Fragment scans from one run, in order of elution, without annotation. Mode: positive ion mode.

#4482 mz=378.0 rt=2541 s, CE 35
310.0 100

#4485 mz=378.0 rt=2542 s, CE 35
310.0 100

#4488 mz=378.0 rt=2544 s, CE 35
310.0 100

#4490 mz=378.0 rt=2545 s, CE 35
310.0 100

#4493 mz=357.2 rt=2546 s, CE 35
285.1 3
339.2 100

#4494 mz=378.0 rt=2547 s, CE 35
310.0 100

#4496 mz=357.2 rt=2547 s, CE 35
285.1 3
339.2 100

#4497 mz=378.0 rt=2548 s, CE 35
310.0 100

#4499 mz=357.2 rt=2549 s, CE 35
285.1 3
339.1 100

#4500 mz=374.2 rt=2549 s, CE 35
121.4 5
159.4 5
197.3 5
212.3 5
224.1 5
251.1 5
255.2 8
269.4 6
270.2 5
281.4 6
283.1 6
291.2 6
294.1 10
302.1 17
304.2 5
315.3 6
317.4 9
318.3 10
319.1 9
330.9 18
336.2 5
337.9 22
338.5 15
340.3 9
341.3 11
343.2 6
345.0 21
346.3 33
347.2 9
356.1 87
357.1 100
358.2 14
359.2 19
360.2 41
362.0 7
365.1 42

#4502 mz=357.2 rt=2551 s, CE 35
285.1 3
339.2 100

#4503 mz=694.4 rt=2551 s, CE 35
261.7 7
319.1 9
352.2 7
353.3 25
357.2 11
379.3 9
418.6 11
453.7 7
471.6 7
474.1 16
485.5 8
497.3 18
499.4 13
514.8 13
517.9 10
532.2 19
535.5 13
550.3 8
560.4 18
589.5 11
590.1 17
604.2 11
610.5 13
614.2 13
620.7 16
623.2 7
629.5 11
636.4 11
637.2 12
650.4 44
658.4 15
662.3 22
663.4 7
664.8 13
676.3 100
677.3 11

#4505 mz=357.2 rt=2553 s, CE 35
285.0 3
301.2 2
339.2 100

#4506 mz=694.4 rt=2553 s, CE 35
259.3 22
272.5 12
327.0 14
333.2 17
334.5 16
395.5 15
421.4 14
436.4 13
449.9 13
454.5 15
465.4 17
469.4 84
514.6 34
517.5 19
524.2 19
553.1 34
581.5 13
590.4 20
598.2 20
599.3 47
611.8 21
613.8 13
618.3 32
630.1 14
632.7 23
637.9 25
639.3 22
648.4 21
650.6 52
658.3 17
659.1 31
661.9 33
663.4 15
664.2 15
676.3 100
677.4 57

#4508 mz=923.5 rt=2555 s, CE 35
391.1 4
405.4 14
423.4 52
431.5 5
441.1 6
469.4 30
511.3 4
533.4 6
549.1 10
551.4 3
566.9 37
581.4 63
587.5 6
599.2 10
615.2 3
619.5 8
631.3 100
632.4 13
695.5 42
711.5 8
721.5 5
723.4 3
725.1 40
743.1 13
761.4 29
831.9 3
836.5 4
837.8 8
865.6 7
877.5 15
879.4 12
881.5 4
887.5 4
891.1 4
893.9 4
905.4 12

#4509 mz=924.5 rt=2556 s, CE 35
365.4 6
405.4 24
423.3 100
441.2 6
549.1 7
566.4 6
567.1 52
581.3 78
584.4 3
585.0 8
599.4 21
631.3 4
725.1 92
742.2 4
743.0 27
760.9 6

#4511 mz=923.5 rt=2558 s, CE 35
365.3 6
405.4 14
423.3 100
441.3 9
469.2 7
548.6 3
549.3 6
566.5 9
567.1 46
581.3 81
585.2 4
598.8 2
599.4 19
631.3 15
695.4 4
711.6 2
725.2 83
742.9 20
761.2 4
887.3 3
905.0 3
906.1 2

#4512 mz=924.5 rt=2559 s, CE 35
365.4 7
405.4 23
423.3 100
424.3 3
441.3 7
549.1 7
566.4 7
567.0 47
581.3 78
585.0 6
599.3 22
725.1 80
726.0 3
742.4 5
743.1 20
761.1 3

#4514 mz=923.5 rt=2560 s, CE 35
365.4 7
405.4 21
423.3 100
441.3 7
549.0 6
566.9 54
581.3 76
584.9 7
599.3 16
631.4 3
725.1 60
743.0 22

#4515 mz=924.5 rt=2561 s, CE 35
365.3 6
405.4 23
423.3 100
441.2 8
549.1 10
567.0 54
581.3 75
585.0 8
599.3 20
725.1 82
742.9 24
761.1 3

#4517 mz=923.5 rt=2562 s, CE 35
365.3 4
405.3 26
423.3 100
441.1 5
549.1 9
563.4 3
566.9 51
581.3 87
584.5 2
585.1 3
599.3 24
725.1 79
742.6 7
743.2 13
760.9 3

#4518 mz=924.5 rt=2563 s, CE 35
365.4 7
366.4 3
405.4 26
406.4 11
423.3 100
424.3 40
441.4 6
442.3 3
549.2 7
550.2 3
566.4 6
567.1 47
568.0 21
581.3 71
582.4 37
585.0 7
586.1 3
599.3 20
600.3 10
725.1 66
726.1 36
742.3 3
743.1 22
744.1 9
760.9 3

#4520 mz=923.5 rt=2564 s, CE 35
365.3 7
405.4 30
423.3 100
441.4 4
548.9 5
566.9 47
581.4 76
584.9 5
599.3 24
725.1 79
743.0 18
760.9 3

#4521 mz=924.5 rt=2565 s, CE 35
365.4 6
366.4 3
405.4 25
406.4 13
423.4 100
424.4 54
441.3 8
442.3 3
549.2 7
550.2 4
566.5 5
567.1 45
568.0 26
581.3 70
582.3 48
585.0 6
586.0 4
599.3 17
600.3 12
725.1 64
726.1 48
742.3 3
743.1 18
744.0 11
760.9 4
762.0 2

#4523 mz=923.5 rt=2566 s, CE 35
365.4 4
405.3 22
423.3 100
441.4 6
549.1 6
567.0 52
581.4 76
585.0 7
599.3 20
725.1 71
742.3 4
743.1 17
761.0 2

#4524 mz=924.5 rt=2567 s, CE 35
365.3 8
366.4 3
405.4 26
406.4 13
423.4 100
424.4 53
441.2 7
442.3 4
549.2 7
550.3 4
566.4 5
567.1 46
568.0 26
581.4 68
582.4 48
585.0 8
586.0 4
599.3 17
600.3 13
725.1 61
726.1 50
742.3 3
743.0 20
744.0 12
761.0 4

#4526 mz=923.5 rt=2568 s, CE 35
283.0 2
365.3 6
405.4 27
423.3 100
440.6 3
441.3 4
548.9 6
567.0 46
581.2 72
585.1 6
599.4 16
725.1 66
742.5 5
743.2 19

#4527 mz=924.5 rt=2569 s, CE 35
365.3 6
405.4 24
423.3 100
424.4 4
441.2 6
549.1 7
566.9 52
581.3 76
582.3 3
585.0 8
599.3 21
725.1 77
726.1 3
742.2 2
743.0 22
760.6 2

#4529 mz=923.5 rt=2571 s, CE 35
365.3 4
405.4 19
423.3 100
441.3 6
548.8 5
567.0 47
581.3 79
584.6 3
585.2 3
599.3 19
615.3 4
711.4 3
725.1 71
742.5 4
743.2 17
761.1 5

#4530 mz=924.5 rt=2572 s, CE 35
365.4 6
405.4 23
423.3 100
441.3 7
549.1 10
566.4 7
567.0 45
581.3 80
585.1 6
599.2 19
725.1 75
742.5 4
743.2 18
761.1 2

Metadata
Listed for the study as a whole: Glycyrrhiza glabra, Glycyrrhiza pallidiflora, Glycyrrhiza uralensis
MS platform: LTQ-FT (Thermo Fisher Scientific)
Sample: organism: Glycyrrhiza pallidiflora; tissue: leaf; isolate: KDRI2022_SE34_GP0001
Study: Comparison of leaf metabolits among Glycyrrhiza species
